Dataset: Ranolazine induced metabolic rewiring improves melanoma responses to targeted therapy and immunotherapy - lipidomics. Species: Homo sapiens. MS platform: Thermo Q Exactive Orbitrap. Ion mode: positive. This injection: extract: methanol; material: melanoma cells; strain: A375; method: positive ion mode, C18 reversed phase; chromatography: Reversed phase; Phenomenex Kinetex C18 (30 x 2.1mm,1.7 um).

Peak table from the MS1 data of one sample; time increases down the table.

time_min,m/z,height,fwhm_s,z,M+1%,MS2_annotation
0.21,330.073,3.3e6,4,-,-,
0.21,352.055,3.1e6,4,-,-,
0.21,374.037,3.1e6,5,-,-,
0.21,184.073,2.9e6,5,-,-,
0.21,262.907,1.9e6,14,-,-,
0.21,204.123,1.8e6,4,-,-,C9H18NO4+
0.21,382.865,6.8e5,15,-,-,
0.21,244.896,6.6e5,16,-,-,
0.23,164.930,3.4e7,12,-,-,
0.23,142.948,7.6e6,14,-,-,
0.23,137.071,4.0e6,6,-,-,C7H9N2O+
0.23,396.782,3.0e6,5,-,-,
0.23,454.741,2.2e6,4,-,-,
0.23,394.785,2.0e6,5,-,-,
0.23,338.823,1.9e6,5,-,-,
0.23,398.779,1.9e6,5,-,-,
0.23,456.738,1.8e6,4,-,-,
0.23,192.024,1.7e6,10,-,-,
0.23,336.827,1.6e6,5,-,-,
0.23,536.744,1.5e6,5,-,-,
0.23,272.795,1.4e6,4,-,-,
0.23,538.741,1.3e6,5,-,-,
0.23,203.053,1.2e6,6,-,-,
0.23,414.736,9.9e5,5,-,-,
0.23,478.702,8.1e5,5,-,-,
0.23,356.777,7.5e5,6,-,-,
0.23,472.694,7.2e5,5,-,-,
0.23,412.738,6.3e5,5,-,-,
0.23,226.045,5.7e5,7,-,-,
0.23,476.705,5.3e5,5,-,-,
0.23,217.105,5.1e5,31,-,-,
0.23,416.733,4.8e5,7,-,-,
0.23,480.699,4.8e5,8,-,-,
0.23,132.102,3.1e5,10,-,-,
0.23,166.086,3.0e5,11,-,-,
0.25,220.909,1.1e7,6,-,-,
0.25,222.906,7.3e6,6,-,-,
0.25,442.874,4.8e6,7,-,-,
0.25,302.829,4.6e6,8,-,-,
0.25,444.871,4.3e6,7,-,-,
0.25,420.827,3.9e6,5,-,-,
0.25,278.868,3.2e6,5,-,-,
0.25,418.830,3.1e6,5,-,-,
0.25,280.865,2.9e6,5,-,-,
0.25,304.826,2.8e6,8,-,-,
0.25,302.912,2.6e6,6,-,-,
0.25,502.830,2.6e6,6,-,-,
0.25,478.785,2.2e6,5,-,-,
0.25,362.868,2.0e6,6,-,-,
0.25,360.871,2.0e6,6,-,-,
0.25,422.824,1.9e6,5,-,-,
0.25,500.833,1.9e6,6,-,-,
0.25,584.833,1.8e6,6,-,-,
0.25,304.910,1.6e6,7,-,-,
0.25,560.789,1.5e6,6,-,-,
0.25,236.883,1.4e6,7,-,-,
0.25,446.868,1.4e6,7,-,-,
0.25,480.783,1.3e6,5,-,-,
0.25,360.788,1.3e6,7,-,-,
0.25,476.789,1.3e6,5,-,-,
0.25,582.836,1.3e6,6,-,-,
0.25,642.792,1.3e6,5,-,-,
0.25,362.785,1.2e6,7,-,-,
0.25,224.903,1.2e6,6,-,-,
0.25,558.792,1.1e6,5,-,-,
0.25,238.880,1.1e6,7,-,-,
0.25,664.839,1.1e6,5,-,-,
0.25,282.862,1.0e6,5,-,-,
0.25,504.827,9.8e5,6,-,-,
0.25,285.996,9.0e5,10,-,-,
0.25,586.831,8.5e5,5,-,-,
0.25,340.820,8.3e5,5,-,-,
0.25,644.788,8.2e5,4,-,-,
0.25,724.795,8.2e5,5,-,-,
0.25,135.003,7.7e5,7,-,-,
0.25,354.780,7.7e5,6,-,-,
0.25,436.801,7.6e5,6,-,-,
0.25,480.765,6.8e5,6,-,-,
0.25,296.821,6.7e5,10,-,-,
0.25,726.792,6.5e5,5,-,-,
0.25,364.865,6.3e5,6,-,-,
0.25,420.743,6.1e5,7,-,-,
0.25,502.746,6.0e5,7,-,-,
0.25,560.705,6.0e5,5,-,-,
0.25,420.809,5.6e5,5,-,-,
0.25,274.964,5.5e5,6,-,-,
0.25,418.746,5.3e5,6,-,-,
0.25,298.818,5.0e5,10,-,-,
0.25,306.823,4.9e5,8,-,-,
0.25,434.804,4.5e5,6,-,-,
0.25,516.807,4.2e5,7,-,-,
0.25,364.782,3.2e5,11,-,-,
0.25,562.702,3.2e5,5,-,-,
0.27,244.954,4.1e7,8,1,4,
0.27,280.092,1.0e7,3,-,-,
0.27,466.919,6.3e6,6,1,9,
0.27,244.870,6.0e6,10,-,-,
0.27,384.915,4.5e6,7,-,-,
0.27,326.957,3.0e6,7,-,-,
0.27,386.912,2.9e6,7,-,-,
0.27,524.877,2.6e6,7,-,-,
0.27,526.874,2.3e6,7,-,-,
0.27,176.066,2.1e6,7,-,-,
0.27,606.880,1.9e6,6,-,-,
0.27,608.878,1.8e6,6,-,-,
0.27,162.951,1.5e6,8,-,-,
0.27,210.050,1.4e6,7,-,-,
0.27,666.836,1.3e6,6,-,-,
0.27,293.099,1.2e6,6,-,-,
0.27,191.040,1.2e6,7,-,-,
0.27,748.839,8.7e5,5,-,-,
0.27,458.848,8.4e5,6,-,-,
0.27,772.884,8.2e5,6,-,-,
0.27,400.890,8.1e5,6,-,-,
0.27,460.845,7.8e5,7,-,-,
0.27,238.862,7.7e5,11,-,-,
0.27,528.871,7.5e5,6,-,-,
0.27,606.797,7.0e5,6,-,-,
0.27,746.842,6.8e5,5,-,-,
0.27,668.832,6.6e5,5,-,-,
0.27,164.029,6.6e5,8,-,-,
0.27,806.798,6.2e5,6,-,-,
0.27,444.788,6.1e5,7,-,-,
0.27,584.750,5.9e5,7,-,-,
0.27,204.922,5.6e5,10,-,-,
0.27,422.806,5.5e5,6,-,-,
0.27,502.812,5.3e5,6,-,-,
0.27,582.753,5.2e5,5,-,-,
0.27,388.910,5.1e5,6,-,-,
0.27,540.851,5.0e5,5,-,-,
0.27,162.050,4.5e5,8,-,-,
0.27,500.749,4.4e5,7,-,-,
0.27,504.809,4.3e5,7,-,-,
0.27,518.804,4.2e5,6,-,-,
0.27,154.059,3.8e5,5,-,-,
0.27,134.019,3.3e5,8,-,-,
0.27,706.853,3.2e5,5,-,-,
0.29,408.960,1.2e7,7,1,9,
0.29,490.963,1.1e7,6,1,12,
0.29,260.928,7.4e6,7,1,4,
0.29,572.966,6.9e6,6,1,13,
0.29,654.969,4.3e6,6,1,13,
0.29,548.922,4.2e6,6,1,11,
0.29,630.925,3.2e6,6,-,-,
0.29,761.016,3.1e6,5,-,-,
0.29,736.972,2.5e6,6,-,-,
0.29,424.934,2.2e6,6,-,-,
0.29,712.927,2.1e6,5,-,-,
0.29,246.868,2.0e6,10,-,-,
0.29,632.923,1.9e6,6,-,-,
0.29,506.937,1.8e6,6,-,-,
0.29,818.975,1.8e6,5,-,-,
0.29,688.883,1.6e6,6,-,-,
0.29,843.019,1.6e6,5,-,-,
0.29,328.870,1.5e6,7,-,-,
0.29,299.009,1.5e6,7,-,-,
0.29,572.883,1.4e6,6,-,-,
0.29,482.893,1.4e6,7,-,-,
0.29,340.072,1.4e6,6,-,-,
0.29,690.880,1.4e6,6,-,-,
0.29,310.040,1.3e6,8,-,-,
0.29,466.835,1.3e6,7,-,-,
0.29,588.940,1.3e6,6,-,-,
0.29,714.925,1.2e6,5,-,-,
0.29,794.930,1.2e6,5,-,-,
0.29,468.898,1.2e6,6,-,-,
0.29,654.886,1.1e6,6,-,-,
0.29,548.838,1.0e6,6,-,-,
0.29,228.037,1.0e6,11,-,-,
0.29,630.841,9.8e5,6,-,-,
0.29,484.890,9.6e5,7,-,-,
0.29,564.896,9.5e5,6,-,-,
0.29,328.954,9.5e5,7,-,-,
0.29,386.829,9.0e5,7,-,-,
0.29,770.886,8.7e5,5,-,-,
0.29,796.928,8.5e5,5,-,-,
0.29,468.832,8.4e5,6,-,-,
0.29,738.969,8.3e5,4,-,-,
0.29,298.025,8.2e5,5,-,-,
0.29,900.978,8.0e5,4,-,-,
0.29,444.853,7.9e5,7,-,-,
0.29,526.791,7.6e5,6,-,-,
0.29,670.942,7.1e5,4,-,-,
0.29,736.888,7.0e5,5,-,-,
0.29,276.902,7.0e5,4,-,-,
0.29,925.022,6.9e5,4,-,-,
0.29,646.898,6.9e5,5,-,-,
0.29,712.844,6.9e5,4,-,-,
0.29,550.836,6.8e5,6,-,-,
0.29,442.791,6.8e5,7,-,-,
0.29,608.794,6.8e5,5,-,-,
0.29,632.839,6.6e5,5,-,-,
0.29,526.856,6.6e5,6,-,-,
0.29,852.888,6.5e5,5,-,-,
0.29,508.934,6.5e5,7,-,-,
0.29,318.803,6.3e5,8,-,-,
0.29,304.891,6.3e5,8,-,-,
0.29,556.049,6.1e5,4,-,-,
0.29,566.893,6.1e5,5,-,-,
0.29,524.794,6.0e5,5,-,-,
